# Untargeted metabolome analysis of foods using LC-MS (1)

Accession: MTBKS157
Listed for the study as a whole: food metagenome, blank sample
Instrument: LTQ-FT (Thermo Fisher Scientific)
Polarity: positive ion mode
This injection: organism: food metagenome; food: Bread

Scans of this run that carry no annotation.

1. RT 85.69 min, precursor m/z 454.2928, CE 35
mz | 313.313 | 314.305 | 315.358 | 394.183 | 437.224 | 438.294
Abund | 12 | 37 | 20 | 3 | 100 | 48

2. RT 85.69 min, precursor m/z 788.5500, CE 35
mz | 235.150 | 353.160 | 407.353 | 417.444 | 522.542 | 528.457 | 603.613 | 689.408 | 728.075 | 743.177
Abund | 4 | 6 | 2 | 3 | 3 | 4 | 100 | 8 | 7 | 7

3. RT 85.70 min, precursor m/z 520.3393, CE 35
mz | 183.979 | 185.083 | 502.408 | 503.439
Abund | 62 | 3 | 100 | 19

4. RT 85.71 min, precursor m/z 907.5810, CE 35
mz | 436.297 | 454.331 | 585.457 | 735.826 | 893.653
Abund | 14 | 100 | 6 | 9 | 3

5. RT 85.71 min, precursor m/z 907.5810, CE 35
mz | 394.406 | 436.166 | 437.220 | 454.213 | 455.307 | 594.965 | 847.031 | 891.435
Abund | 2 | 20 | 15 | 100 | 59 | 4 | 7 | 2

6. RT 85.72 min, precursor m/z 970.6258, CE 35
mz | 255.987 | 342.158 | 807.683 | 891.411 | 903.582
Abund | 18 | 37 | 100 | 58 | 24

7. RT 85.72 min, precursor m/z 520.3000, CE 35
mz | 184.002 | 502.481
Abund | 75 | 100

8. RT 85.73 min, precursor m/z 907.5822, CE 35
mz | 282.165 | 313.287 | 314.353 | 360.210 | 393.995 | 436.267 | 437.261 | 454.158 | 455.320 | 571.254 | 890.477
Abund | 4 | 20 | 6 | 3 | 2 | 21 | 13 | 100 | 95 | 3 | 5

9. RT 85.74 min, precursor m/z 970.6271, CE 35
mz | 517.460 | 671.696 | 722.364
Abund | 100 | 31 | 66

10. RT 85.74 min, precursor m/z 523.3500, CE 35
mz | 183.931 | 185.004 | 186.013 | 187.091 | 503.446 | 504.793 | 505.484
Abund | 42 | 29 | 30 | 9 | 6 | 8 | 100

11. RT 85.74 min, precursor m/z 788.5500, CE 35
mz | 381.689 | 464.151 | 473.186 | 505.547 | 522.305 | 525.759 | 603.581 | 690.776 | 771.397
Abund | 10 | 11 | 5 | 9 | 3 | 3 | 100 | 12 | 17

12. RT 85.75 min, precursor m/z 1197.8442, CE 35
mz | 495.090 | 502.301 | 520.262 | 534.397 | 677.496 | 678.507 | 692.450 | 702.791 | 859.674 | 860.622 | 861.522 | 1136.182
Abund | 5 | 16 | 46 | 6 | 4 | 100 | 14 | 6 | 6 | 3 | 23 | 2

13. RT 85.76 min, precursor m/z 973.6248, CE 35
mz | 293.355 | 637.682
Abund | 100 | 65

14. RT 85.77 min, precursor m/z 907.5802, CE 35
mz | 282.211 | 313.215 | 314.382 | 393.723 | 424.216 | 436.340 | 437.116 | 454.299 | 455.298 | 772.252 | 846.954
Abund | 2 | 28 | 18 | 5 | 2 | 18 | 14 | 100 | 83 | 6 | 4

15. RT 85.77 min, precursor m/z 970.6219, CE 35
mz | 307.918 | 376.242 | 916.773
Abund | 97 | 60 | 100

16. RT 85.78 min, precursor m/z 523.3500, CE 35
mz | 184.076 | 185.010 | 186.024 | 187.121 | 302.945 | 503.685 | 504.459 | 505.420
Abund | 91 | 32 | 42 | 8 | 3 | 25 | 89 | 100

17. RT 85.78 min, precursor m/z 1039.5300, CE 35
mz | 502.462 | 520.305 | 534.450 | 703.386 | 980.508
Abund | 38 | 100 | 7 | 17 | 5

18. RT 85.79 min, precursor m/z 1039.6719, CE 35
mz | 502.490 | 520.304 | 534.335 | 644.140 | 703.369 | 980.597
Abund | 36 | 100 | 7 | 2 | 13 | 3

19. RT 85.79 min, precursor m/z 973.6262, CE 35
mz | 619.235 | 904.747
Abund | 100 | 61

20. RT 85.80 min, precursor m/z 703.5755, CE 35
mz | 340.225 | 685.538
Abund | 5 | 100

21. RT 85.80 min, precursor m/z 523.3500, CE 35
mz | 183.978 | 185.071 | 186.032 | 187.017 | 502.423 | 503.605 | 504.452 | 505.474
Abund | 59 | 35 | 29 | 4 | 5 | 8 | 51 | 100

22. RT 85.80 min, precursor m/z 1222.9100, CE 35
mz | 502.405 | 520.373 | 534.542 | 644.319 | 685.460 | 703.313 | 704.152 | 886.741 | 963.378 | 1090.287 | 1090.904 | 1163.689
Abund | 11 | 25 | 2 | 6 | 5 | 100 | 2 | 4 | 3 | 2 | 3 | 4

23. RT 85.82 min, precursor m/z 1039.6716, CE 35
mz | 502.397 | 520.292 | 534.243 | 703.231 | 980.463
Abund | 33 | 100 | 4 | 14 | 3

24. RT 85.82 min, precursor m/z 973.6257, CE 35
mz | 521.322 | 796.117 | 896.709
Abund | 100 | 100 | 62

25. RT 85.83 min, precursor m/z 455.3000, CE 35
mz | 313.277 | 314.257 | 393.223 | 394.108 | 436.203 | 437.209
Abund | 43 | 17 | 3 | 2 | 100 | 46

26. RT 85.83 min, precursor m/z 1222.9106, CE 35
mz | 502.409 | 520.379 | 534.406 | 703.301 | 886.565 | 989.980 | 991.224 | 1066.310 | 1090.096
Abund | 6 | 20 | 2 | 100 | 4 | 3 | 2 | 2 | 7

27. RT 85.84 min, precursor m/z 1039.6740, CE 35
mz | 502.486 | 520.305 | 534.325 | 703.388
Abund | 35 | 100 | 8 | 19

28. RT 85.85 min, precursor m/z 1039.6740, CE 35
mz | 502.405 | 503.449 | 520.352 | 521.423 | 534.343 | 703.247 | 704.333 | 980.531
Abund | 27 | 7 | 100 | 23 | 5 | 13 | 4 | 2

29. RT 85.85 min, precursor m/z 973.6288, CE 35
mz | 373.153 | 513.459 | 554.712 | 783.630
Abund | 100 | 83 | 61 | 60

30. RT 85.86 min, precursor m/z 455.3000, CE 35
mz | 313.332 | 314.387 | 393.164 | 394.240 | 436.303 | 437.293
Abund | 28 | 40 | 4 | 4 | 69 | 100

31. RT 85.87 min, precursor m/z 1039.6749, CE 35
mz | 502.405 | 503.478 | 520.330 | 521.316 | 534.291 | 703.388 | 704.318 | 981.486
Abund | 35 | 14 | 100 | 33 | 8 | 13 | 7 | 2

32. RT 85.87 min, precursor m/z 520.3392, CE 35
mz | 184.009 | 185.027 | 186.073 | 502.426 | 503.743 | 504.548
Abund | 58 | 29 | 15 | 5 | 12 | 100

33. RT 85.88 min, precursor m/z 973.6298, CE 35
mz | 435.326
Abund | 100

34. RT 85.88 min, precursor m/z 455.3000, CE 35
mz | 313.325 | 314.353 | 393.230 | 436.202 | 437.216
Abund | 38 | 5 | 4 | 100 | 14

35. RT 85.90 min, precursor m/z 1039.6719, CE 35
mz | 502.403 | 503.406 | 520.318 | 521.314 | 534.381 | 703.345 | 704.302 | 980.426 | 981.558
Abund | 30 | 6 | 100 | 17 | 6 | 15 | 3 | 3 | 2

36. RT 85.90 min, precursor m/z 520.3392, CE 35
mz | 184.014 | 185.031 | 186.130 | 503.420 | 504.485
Abund | 65 | 22 | 6 | 100 | 66

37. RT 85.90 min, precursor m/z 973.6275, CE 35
mz | 520.463 | 936.911
Abund | 55 | 100

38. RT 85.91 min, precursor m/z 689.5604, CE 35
mz | 287.144 | 377.965 | 520.280 | 564.479 | 567.415 | 612.484 | 641.173 | 653.193 | 671.523
Abund | 5 | 5 | 2 | 5 | 5 | 6 | 5 | 5 | 100

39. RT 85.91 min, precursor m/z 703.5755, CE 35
mz | 279.326 | 366.287 | 447.486 | 539.449 | 563.536 | 631.817 | 644.214 | 685.415 | 686.445
Abund | 4 | 3 | 2 | 4 | 7 | 11 | 3 | 100 | 50

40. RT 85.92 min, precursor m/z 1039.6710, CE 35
mz | 502.412 | 503.430 | 504.499 | 520.337 | 521.293 | 522.289 | 534.285 | 535.371 | 536.295 | 703.349 | 704.303 | 705.277 | 981.159
Abund | 32 | 34 | 6 | 100 | 96 | 18 | 5 | 5 | 2 | 8 | 21 | 6 | 4

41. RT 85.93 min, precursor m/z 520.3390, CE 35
mz | 184.029 | 185.053 | 186.103 | 503.427 | 504.498
Abund | 58 | 17 | 5 | 100 | 34

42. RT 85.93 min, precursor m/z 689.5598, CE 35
mz | 279.127 | 540.426 | 598.353 | 612.486 | 643.231 | 671.549
Abund | 7 | 5 | 4 | 8 | 4 | 100

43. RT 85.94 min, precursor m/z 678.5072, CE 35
mz | 411.319 | 495.670 | 496.305 | 537.424 | 618.308 | 661.066
Abund | 74 | 61 | 71 | 100 | 70 | 81

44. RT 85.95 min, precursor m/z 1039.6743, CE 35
mz | 502.411 | 503.356 | 504.469 | 520.307 | 521.300 | 522.357 | 534.338 | 535.509 | 536.416 | 645.427 | 703.380 | 704.311 | 705.230 | 981.270
Abund | 37 | 38 | 13 | 89 | 100 | 32 | 6 | 8 | 2 | 3 | 7 | 10 | 8 | 3

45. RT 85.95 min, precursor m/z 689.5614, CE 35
mz | 276.085 | 646.044 | 671.400 | 672.098
Abund | 8 | 6 | 100 | 3

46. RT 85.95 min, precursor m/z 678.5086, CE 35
mz | 283.822 | 297.265 | 342.186 | 410.719 | 414.667 | 440.679 | 444.336 | 478.667 | 496.096 | 516.399 | 574.408 | 637.586 | 659.859 | 661.242
Abund | 24 | 46 | 31 | 63 | 14 | 15 | 26 | 39 | 100 | 31 | 32 | 40 | 31 | 92

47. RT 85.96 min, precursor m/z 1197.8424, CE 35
mz | 520.313 | 534.483 | 626.305 | 678.350 | 679.015 | 692.359 | 703.262 | 861.509 | 1138.637
Abund | 28 | 9 | 3 | 100 | 2 | 12 | 14 | 8 | 3

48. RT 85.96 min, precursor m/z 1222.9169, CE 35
mz | 502.600 | 520.357 | 685.547 | 703.402 | 765.917 | 778.406 | 886.682 | 978.970 | 990.182 | 1090.738
Abund | 9 | 23 | 5 | 100 | 3 | 3 | 10 | 2 | 3 | 6

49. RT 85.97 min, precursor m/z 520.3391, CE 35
mz | 184.067 | 502.509
Abund | 81 | 100

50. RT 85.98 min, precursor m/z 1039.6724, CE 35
mz | 502.434 | 503.500 | 504.496 | 520.331 | 521.289 | 522.389 | 534.327 | 535.470 | 703.336 | 704.321 | 705.457 | 981.509
Abund | 28 | 34 | 4 | 84 | 100 | 13 | 7 | 4 | 12 | 17 | 3 | 6

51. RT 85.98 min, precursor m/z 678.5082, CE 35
mz | 297.133 | 365.152 | 422.199 | 478.584 | 496.605 | 498.122 | 589.573 | 596.385 | 659.510
Abund | 13 | 19 | 100 | 32 | 11 | 11 | 12 | 17 | 14

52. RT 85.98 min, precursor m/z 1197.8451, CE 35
mz | 348.734 | 502.400 | 520.306 | 534.492 | 678.354 | 679.082 | 692.544 | 703.532 | 802.353 | 843.512 | 861.281 | 1138.580 | 1180.001
Abund | 3 | 12 | 82 | 3 | 100 | 13 | 4 | 4 | 10 | 3 | 13 | 5 | 3

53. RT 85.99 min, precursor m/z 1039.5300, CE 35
mz | 502.378 | 520.255 | 534.346 | 703.269
Abund | 33 | 100 | 7 | 14

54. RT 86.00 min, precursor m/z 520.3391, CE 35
mz | 183.998 | 502.444
Abund | 79 | 100

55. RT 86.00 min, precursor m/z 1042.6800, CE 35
mz | 502.486 | 503.420 | 504.427 | 505.444 | 520.321 | 521.323 | 522.324 | 523.442 | 535.423 | 536.309 | 704.341 | 705.319 | 706.220 | 983.678
Abund | 23 | 35 | 29 | 9 | 69 | 100 | 90 | 22 | 6 | 6 | 7 | 12 | 9 | 5

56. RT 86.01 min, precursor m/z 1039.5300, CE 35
mz | 502.418 | 520.320 | 534.365 | 703.339 | 980.385
Abund | 20 | 100 | 4 | 12 | 3

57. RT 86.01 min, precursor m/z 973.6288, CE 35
mz | 479.362
Abund | 100

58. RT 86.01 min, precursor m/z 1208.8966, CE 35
mz | 502.585 | 520.365 | 534.520 | 612.551 | 671.634 | 689.455 | 703.373 | 872.751 | 1172.090
Abund | 19 | 26 | 8 | 2 | 9 | 92 | 100 | 2 | 6

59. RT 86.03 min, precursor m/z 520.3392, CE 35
mz | 183.986 | 502.461
Abund | 83 | 100

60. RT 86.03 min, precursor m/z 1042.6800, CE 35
mz | 502.372 | 503.457 | 504.435 | 505.355 | 520.314 | 521.307 | 522.356 | 523.336 | 535.474 | 536.578 | 703.433 | 704.373 | 705.383 | 982.730
Abund | 20 | 29 | 30 | 8 | 58 | 100 | 90 | 16 | 7 | 8 | 9 | 19 | 18 | 4

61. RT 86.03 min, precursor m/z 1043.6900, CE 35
mz | 503.723 | 505.204 | 506.189 | 520.270 | 521.190 | 522.336 | 523.298 | 524.451 | 534.232 | 705.708 | 706.773 | 707.379 | 721.668 | 983.277
Abund | 14 | 40 | 19 | 61 | 86 | 57 | 100 | 16 | 17 | 23 | 12 | 9 | 17 | 10

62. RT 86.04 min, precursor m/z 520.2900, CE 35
mz | 184.075 | 502.379
Abund | 82 | 100

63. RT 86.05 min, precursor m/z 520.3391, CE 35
mz | 184.013 | 185.098 | 502.431 | 503.447
Abund | 66 | 5 | 100 | 24

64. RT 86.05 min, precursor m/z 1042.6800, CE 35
mz | 502.423 | 503.454 | 504.462 | 505.329 | 520.386 | 521.346 | 522.305 | 523.358 | 535.260 | 536.411 | 703.300 | 704.387 | 705.354 | 706.429
Abund | 31 | 34 | 30 | 7 | 54 | 100 | 89 | 26 | 10 | 9 | 4 | 18 | 11 | 12

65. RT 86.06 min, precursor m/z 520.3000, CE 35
mz | 184.014 | 502.428
Abund | 85 | 100

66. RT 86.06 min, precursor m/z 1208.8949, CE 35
mz | 502.452 | 520.376 | 534.414 | 623.344 | 671.723 | 689.390 | 703.332 | 872.519
Abund | 5 | 35 | 6 | 5 | 3 | 100 | 94 | 13

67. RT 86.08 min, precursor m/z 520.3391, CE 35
mz | 184.014 | 185.016 | 502.409 | 503.499
Abund | 76 | 3 | 100 | 28

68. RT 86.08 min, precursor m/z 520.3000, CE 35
mz | 184.099 | 502.419
Abund | 87 | 100

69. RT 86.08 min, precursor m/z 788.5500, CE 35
mz | 603.047 | 603.648 | 771.720
Abund | 11 | 100 | 4

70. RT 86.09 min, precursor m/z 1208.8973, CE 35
mz | 456.556 | 502.410 | 520.315 | 534.304 | 612.532 | 644.287 | 689.388 | 703.453 | 872.426
Abund | 6 | 5 | 50 | 8 | 8 | 14 | 100 | 64 | 5

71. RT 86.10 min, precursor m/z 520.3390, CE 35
mz | 183.993 | 185.067 | 502.429 | 503.544
Abund | 60 | 3 | 100 | 22

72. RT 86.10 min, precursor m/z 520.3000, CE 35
mz | 183.985 | 502.468
Abund | 80 | 100

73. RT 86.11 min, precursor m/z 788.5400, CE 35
mz | 506.535 | 603.598 | 658.157
Abund | 4 | 100 | 2

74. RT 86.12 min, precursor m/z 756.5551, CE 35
mz | 478.263 | 496.254 | 518.693 | 565.317
Abund | 100 | 36 | 67 | 18

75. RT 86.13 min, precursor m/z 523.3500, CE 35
mz | 168.152 | 184.005 | 185.101 | 186.101 | 187.087 | 211.009 | 259.282 | 503.385 | 504.490 | 505.462
Abund | 3 | 44 | 29 | 47 | 8 | 2 | 3 | 5 | 20 | 100

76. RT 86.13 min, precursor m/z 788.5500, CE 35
mz | 524.251 | 603.545 | 690.130 | 771.094
Abund | 2 | 100 | 3 | 3

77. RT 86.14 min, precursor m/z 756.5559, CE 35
mz | 229.250 | 446.016 | 496.467 | 500.093 | 595.591 | 615.602 | 737.504 | 738.665
Abund | 63 | 31 | 22 | 30 | 37 | 100 | 30 | 30

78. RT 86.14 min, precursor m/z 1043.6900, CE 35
mz | 504.802 | 505.445 | 506.575 | 521.297 | 522.278 | 523.237 | 524.401 | 534.884 | 536.833 | 593.750 | 627.131 | 705.339 | 706.254 | 707.665
Abund | 48 | 18 | 23 | 100 | 61 | 39 | 30 | 11 | 10 | 9 | 30 | 13 | 21 | 52

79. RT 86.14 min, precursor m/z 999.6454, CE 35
mz | 659.161 | 674.547 | 837.802 | 963.497
Abund | 55 | 40 | 100 | 42

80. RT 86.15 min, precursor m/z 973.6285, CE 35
mz | 454.253
Abund | 100

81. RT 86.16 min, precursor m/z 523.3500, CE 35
mz | 184.103 | 185.006 | 185.986 | 187.093 | 502.662 | 504.357 | 505.510
Abund | 78 | 32 | 27 | 3 | 4 | 100 | 88

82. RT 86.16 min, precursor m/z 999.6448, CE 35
mz | 736.177 | 837.737 | 939.679
Abund | 92 | 67 | 100

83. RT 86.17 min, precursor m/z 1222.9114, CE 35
mz | 502.599 | 520.368 | 534.428 | 703.398 | 704.455 | 718.506 | 1001.020 | 1090.933
Abund | 12 | 11 | 9 | 100 | 54 | 5 | 7 | 2

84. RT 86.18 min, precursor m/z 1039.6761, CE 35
mz | 502.410 | 520.276 | 534.375 | 703.341 | 980.475
Abund | 33 | 100 | 6 | 16 | 3

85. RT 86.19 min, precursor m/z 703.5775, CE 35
mz | 266.108 | 364.369 | 365.187 | 626.428 | 684.875 | 685.556
Abund | 2 | 5 | 3 | 9 | 4 | 100

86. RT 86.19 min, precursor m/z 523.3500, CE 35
mz | 183.997 | 185.021 | 186.060 | 187.033 | 502.371 | 503.592 | 504.455 | 505.387
Abund | 45 | 28 | 25 | 3 | 4 | 7 | 100 | 65

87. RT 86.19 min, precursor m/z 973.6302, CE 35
mz | 504.351 | 522.288 | 636.659
Abund | 100 | 19 | 27

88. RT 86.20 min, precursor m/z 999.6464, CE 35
mz | 375.234
Abund | 100

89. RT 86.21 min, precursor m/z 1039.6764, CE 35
mz | 502.516 | 520.356 | 534.329 | 703.409 | 980.428
Abund | 29 | 100 | 4 | 10 | 3

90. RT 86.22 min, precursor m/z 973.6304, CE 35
mz | 918.418
Abund | 100

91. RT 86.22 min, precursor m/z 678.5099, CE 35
mz | 422.469 | 466.332 | 468.448 | 497.257 | 523.512 | 537.633 | 643.259 | 661.571
Abund | 71 | 67 | 38 | 30 | 48 | 80 | 100 | 50
